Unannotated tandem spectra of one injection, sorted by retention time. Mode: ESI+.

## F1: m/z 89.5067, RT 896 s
Dominant [> 50 %]: 87.004 | Minor [5–20 %]: 77.998	86.007

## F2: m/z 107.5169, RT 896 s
Dominant [> 50 %]: 77.002	89.122	93.019	95.011 | Major [20–50 %]: 86.005	87.007	88.950	96.013	99.009

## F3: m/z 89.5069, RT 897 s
Dominant [> 50 %]: 87.004 | Minor [5–20 %]: 77.999	86.006

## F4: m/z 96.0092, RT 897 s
Dominant [> 50 %]: 87.004	96.009 | Major [20–50 %]: 86.007 | Minor [5–20 %]: 77.999 | Trace [≤ 5 %]: 86.959	86.984	88.952	90.945

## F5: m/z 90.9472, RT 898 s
Dominant [> 50 %]: 87.004 | Minor [5–20 %]: 78.001	90.948 | Trace [≤ 5 %]: 76.884	76.935	82.995	87.054	88.023	88.921

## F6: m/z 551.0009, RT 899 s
Dominant [> 50 %]: 526.996	538.503 | Major [20–50 %]: 527.493	539.003 | Minor [5–20 %]: 115.958	133.971	400.034	525.995	527.989	537.004	537.501	539.499 | Trace [≤ 5 %]: 383.374	453.947	489.177	535.623	537.999	540.007

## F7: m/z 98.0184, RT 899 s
Dominant [> 50 %]: 87.004	96.009 | Minor [5–20 %]: 86.007	90.948 | Trace [≤ 5 %]: 78.000

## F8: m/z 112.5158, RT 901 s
Dominant [> 50 %]: 87.004	90.947	97.009	99.012 | Major [20–50 %]: 88.003	96.009	98.009	99.949	100.945	106.014	108.017 | Minor [5–20 %]: 78.999	88.056	88.954	107.009	108.958	109.018

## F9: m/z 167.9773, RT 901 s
Dominant [> 50 %]: 84.960 | Major [20–50 %]: 102.971	142.967 | Minor [5–20 %]: 99.951	108.961	120.984	125.987	130.008	130.972	131.973	133.072	141.955	143.964	143.977	143.997	148.948	160.993	162.011

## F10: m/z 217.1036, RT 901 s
Dominant [> 50 %]: 217.106 | Minor [5–20 %]: 74.932	79.022	105.966	107.905	115.981	146.120	146.993	148.984	161.051	166.027	167.018	173.963	176.968	179.877	195.023	197.940	215.087

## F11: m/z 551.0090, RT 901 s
Dominant [> 50 %]: 526.992	538.498 | Major [20–50 %]: 115.961	527.493	539.003	539.497 | Minor [5–20 %]: 133.969	437.193	453.946	496.730	513.756	521.301	525.994	527.996	528.496	529.499	536.824	537.506

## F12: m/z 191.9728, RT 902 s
Dominant [> 50 %]: 164.985 | Major [20–50 %]: 116.961 | Minor [5–20 %]: 84.962	90.905	98.954	100.965	107.055	123.966	144.983	149.005	162.961	165.986	167.971	168.948	169.971	170.976	187.959	190.097

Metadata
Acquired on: maXis
Preparation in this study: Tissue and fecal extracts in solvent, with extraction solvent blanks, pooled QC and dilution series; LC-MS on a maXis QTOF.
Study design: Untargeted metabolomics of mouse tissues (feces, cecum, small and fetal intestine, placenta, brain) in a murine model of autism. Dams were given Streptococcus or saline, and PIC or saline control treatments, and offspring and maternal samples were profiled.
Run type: pooled QC
Project: CalTech murine model autism study
